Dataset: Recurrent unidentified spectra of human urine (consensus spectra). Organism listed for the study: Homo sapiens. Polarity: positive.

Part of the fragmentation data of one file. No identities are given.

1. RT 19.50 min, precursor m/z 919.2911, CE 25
{(321.1011 5),(363.1114 5),(479.1224 100),(497.1328 5)}

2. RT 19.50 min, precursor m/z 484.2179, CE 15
{(51.9351 4),(68.9935 4),(93.8606 4),(112.8444 4),(141.0697 5),(213.9557 5),(228.0187 4),(232.1637 5),(241.2724 4),(243.0528 4),(247.1333 5),(265.1434 15),(308.1667 20),(309.0869 100),(312.6815 4),(368.0869 6),(369.0809 8),(372.9572 4),(383.1010 6),(401.0718 6),(407.1992 4),(417.3095 4),(443.9932 4),(457.0959 5),(484.2184 39)}

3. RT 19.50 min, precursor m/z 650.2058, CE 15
{(474.1732 100),(650.2053 18)}

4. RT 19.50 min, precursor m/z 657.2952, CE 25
{(481.2629 100),(657.2958 5)}

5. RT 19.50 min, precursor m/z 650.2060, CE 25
{(474.1733 100)}

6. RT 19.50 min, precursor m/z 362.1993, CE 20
{(94.0305 4),(122.0255 12),(124.0742 5),(153.0894 4),(159.1155 14),(164.0363 9),(167.1054 4),(177.1261 7),(177.1626 13),(187.1470 7),(205.1576 19),(213.0536 7),(221.0911 42),(221.1529 5),(222.0945 10),(223.1683 100),(224.1714 8),(255.1406 22),(273.1508 7),(291.0308 15),(298.0594 4),(303.1702 5),(305.0648 9),(309.0413 9),(317.0687 4),(321.0611 8),(327.1618 4),(327.1980 6),(339.0715 13),(339.1472 4),(340.0030 8),(344.1599 9),(344.1888 11),(345.1717 13),(345.2094 4),(362.1988 18)}

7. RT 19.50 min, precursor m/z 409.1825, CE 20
{(131.0713 1),(208.0132 1),(209.0115 1),(233.1154 20),(233.1520 5),(243.7577 1),(337.0749 2),(355.0865 7),(374.8346 1),(391.4007 1),(409.1843 100)}

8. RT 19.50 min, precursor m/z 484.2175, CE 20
{(57.0470 6),(64.8865 6),(91.1115 3),(103.9730 6),(114.0664 30),(133.8414 6),(133.9516 3),(148.0548 3),(151.0754 13),(178.2137 5),(223.0859 6),(229.1226 6),(238.7375 6),(247.1328 11),(264.7966 6),(265.1438 7),(281.0703 5),(305.3028 6),(308.1292 7),(308.1553 10),(309.0874 100),(309.1082 11),(326.0974 7),(327.1183 7),(331.2056 6),(356.9989 4),(368.0861 9),(369.0826 27),(371.1678 7),(401.0716 17),(423.0919 7),(430.9131 6),(470.1737 7),(484.2180 9)}

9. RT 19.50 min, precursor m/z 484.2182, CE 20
{(85.0843 3),(114.0659 4),(133.0860 4),(151.0752 5),(177.0535 3),(178.2141 6),(201.9396 3),(247.1347 3),(259.0048 3),(265.1436 5),(273.1326 3),(308.1559 3),(309.0872 100),(309.1080 6),(327.1174 5),(345.0807 5),(356.4319 3),(368.0862 6),(369.0820 17),(375.0765 3),(387.0243 4),(396.4232 3),(401.0709 4),(445.1944 3)}

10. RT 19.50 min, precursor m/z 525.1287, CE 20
{(349.1996 5),(479.1234 100),(479.1639 3),(497.1341 5)}

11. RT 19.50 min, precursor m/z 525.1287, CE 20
{(349.1986 9),(479.1229 100),(497.1324 4)}

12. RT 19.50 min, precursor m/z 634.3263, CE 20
{(74.9919 4),(76.8927 4),(106.0864 4),(180.1026 15),(209.1291 10),(211.1449 18),(305.1870 10),(310.8759 4),(337.8311 4),(342.1496 11),(388.2227 5),(468.1792 5),(513.3087 100)}

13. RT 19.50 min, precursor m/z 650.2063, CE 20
{(474.1734 100)}

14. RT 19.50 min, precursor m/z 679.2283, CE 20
{(86.1090 3),(89.0599 6),(117.0202 3),(133.0862 5),(177.1110 3),(205.0157 5),(385.9584 3),(454.2735 3),(457.5607 3),(479.1237 100)}

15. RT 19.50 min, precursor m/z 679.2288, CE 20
{(133.0861 4),(479.1236 100),(497.1345 6)}

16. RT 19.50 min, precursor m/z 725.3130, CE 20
{(69.0960 6),(87.8636 5),(103.1218 6),(114.0661 10),(134.0897 5),(154.0037 4),(178.7921 6),(225.1678 6),(234.0048 6),(251.0425 48),(277.3112 7),(314.1029 5),(318.6552 5),(388.9091 5),(436.2238 70),(487.1722 13),(490.6511 5),(509.3759 6),(612.2551 100),(646.8289 5)}

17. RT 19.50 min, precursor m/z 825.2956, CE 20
{(89.0596 3),(103.0388 4),(133.0856 4),(479.1227 8),(557.2406 5),(583.2551 100),(704.2748 7)}

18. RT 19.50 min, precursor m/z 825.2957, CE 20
{(89.0597 4),(103.0388 7),(133.0859 4),(166.0863 3),(324.3685 4),(479.1217 5),(557.2406 4),(570.6868 3),(583.2552 100),(586.0887 3),(606.9468 3),(704.2735 5)}

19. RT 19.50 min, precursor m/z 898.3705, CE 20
{(65.9528 4),(151.0754 12),(205.8775 5),(224.8477 5),(247.1326 18),(255.0539 5),(265.1433 100),(280.9424 5),(281.0470 6),(313.1665 4),(334.1765 6),(385.0268 6),(458.2023 50),(479.1222 9),(515.4739 4),(556.4377 5),(585.1621 5),(627.6401 5),(639.6596 5)}

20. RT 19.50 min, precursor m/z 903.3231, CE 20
{(463.1513 100),(479.1229 12),(501.1028 5),(527.8873 3),(706.2864 3)}

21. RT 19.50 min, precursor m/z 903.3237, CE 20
{(463.1533 100),(479.1238 6),(481.1565 3)}

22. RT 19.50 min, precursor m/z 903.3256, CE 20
{(114.0661 7),(145.9913 5),(152.0934 5),(309.1888 4),(335.1139 3),(338.0463 5),(356.4355 5),(363.4001 5),(364.7536 5),(383.4543 5),(430.0306 5),(463.1545 100),(479.1217 13),(487.3634 5),(501.1054 10),(508.2226 3),(511.4612 5),(533.9529 4),(535.0684 5),(554.8849 5),(563.1071 6),(598.8927 4),(604.6855 5),(609.3335 6),(694.3380 5),(695.2966 5),(710.4491 5),(851.2270 5)}

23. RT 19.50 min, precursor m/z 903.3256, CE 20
{(463.1534 100),(479.1234 7)}

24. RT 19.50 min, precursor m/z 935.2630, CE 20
{(208.9001 3),(317.9261 3),(337.0739 9),(359.8413 3),(364.8997 3),(417.9760 3),(433.0934 3),(479.1228 4),(495.0951 100),(516.2637 3),(666.5913 3),(822.9109 3),(924.1246 3)}

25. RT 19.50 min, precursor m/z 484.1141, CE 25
{(65.0732 4),(94.9617 3),(105.9726 4),(114.0665 7),(133.9033 2),(216.2252 4),(216.7573 5),(242.0566 4),(278.0720 38),(282.1309 4),(294.0672 14),(296.0830 6),(301.1546 5),(308.1266 7),(322.0629 13),(334.0714 5),(340.0735 17),(364.0726 16),(426.1591 4),(429.3958 5),(484.1153 100)}

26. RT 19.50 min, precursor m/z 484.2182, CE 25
{(141.0699 37),(151.0753 17),(172.2095 5),(175.0751 6),(178.2290 7),(218.8503 5),(247.1326 12),(265.1435 6),(308.1531 6),(308.1907 7),(308.2211 5),(309.0872 100),(309.1081 8),(325.0936 6),(326.0964 10),(345.0819 7),(368.0861 12),(369.0803 26),(373.0740 5),(376.0653 5),(380.0893 4),(435.4577 5),(462.3996 5)}

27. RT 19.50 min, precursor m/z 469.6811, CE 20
{(113.0583 7),(114.0663 100),(122.0269 10),(209.0807 9),(275.1629 4),(277.1069 5),(293.1200 10),(293.1365 13),(293.1726 32),(294.1737 6),(311.1158 3),(336.0401 4),(339.6560 4),(345.1442 5),(348.6601 10),(349.1623 6),(428.1695 3)}

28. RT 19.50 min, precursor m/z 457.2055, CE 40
{(178.2274 7),(281.1730 100)}

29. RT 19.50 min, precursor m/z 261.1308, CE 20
{(261.1310 100)}

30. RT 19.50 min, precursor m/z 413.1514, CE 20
{(89.0598 5),(103.0390 4),(122.0273 100),(133.0860 5),(237.1104 5),(237.1476 10),(260.1234 7),(274.1210 95),(283.1263 78),(292.1315 6),(353.0476 11),(371.0580 3)}

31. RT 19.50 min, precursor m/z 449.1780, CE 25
{(61.0391 2),(135.1162 1),(195.1374 1),(273.1106 1),(273.1455 1),(273.1599 1),(291.1091 1),(449.1780 100)}

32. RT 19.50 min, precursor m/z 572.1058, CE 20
{(355.0478 100),(356.0557 13),(373.0580 6),(415.0693 3),(427.0693 3),(531.0801 20),(549.0903 8)}

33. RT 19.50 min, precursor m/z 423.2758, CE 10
{(89.0599 3),(133.0862 5),(221.1386 4),(406.2489 48),(406.7507 17),(414.7622 100),(415.2640 38),(423.2754 19)}

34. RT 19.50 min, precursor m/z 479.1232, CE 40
{(189.0437 7),(201.0437 7),(207.0543 8),(219.0542 4),(303.0904 11),(321.1012 100),(339.1118 48),(344.1173 23),(362.1277 4),(363.1118 4)}

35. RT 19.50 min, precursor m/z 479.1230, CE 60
{(56.9650 20),(153.0226 6),(171.0330 63),(183.0331 14),(189.0436 100),(201.0436 16),(207.0542 16),(212.0596 3),(227.0591 3),(277.1113 4),(303.0905 14),(321.1011 21)}

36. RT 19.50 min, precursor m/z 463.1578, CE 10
{(287.1255 1),(463.1576 100)}

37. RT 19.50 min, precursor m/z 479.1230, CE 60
{(56.9650 26),(171.0331 9),(189.0436 100),(201.0436 23),(207.0542 92),(212.0596 22),(219.0542 12),(224.0596 4),(230.0702 10),(295.1220 5),(303.0906 5),(321.1012 28),(339.1118 9),(344.1172 5)}

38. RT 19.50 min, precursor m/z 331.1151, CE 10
{(183.0990 1),(285.1849 1),(291.0543 1),(331.1152 100)}

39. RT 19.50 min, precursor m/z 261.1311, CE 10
{(151.0756 4),(231.0607 1),(240.0651 12),(249.0704 21),(250.0733 1),(261.1311 100)}

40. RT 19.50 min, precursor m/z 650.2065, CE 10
{(474.1738 72),(650.2057 100)}
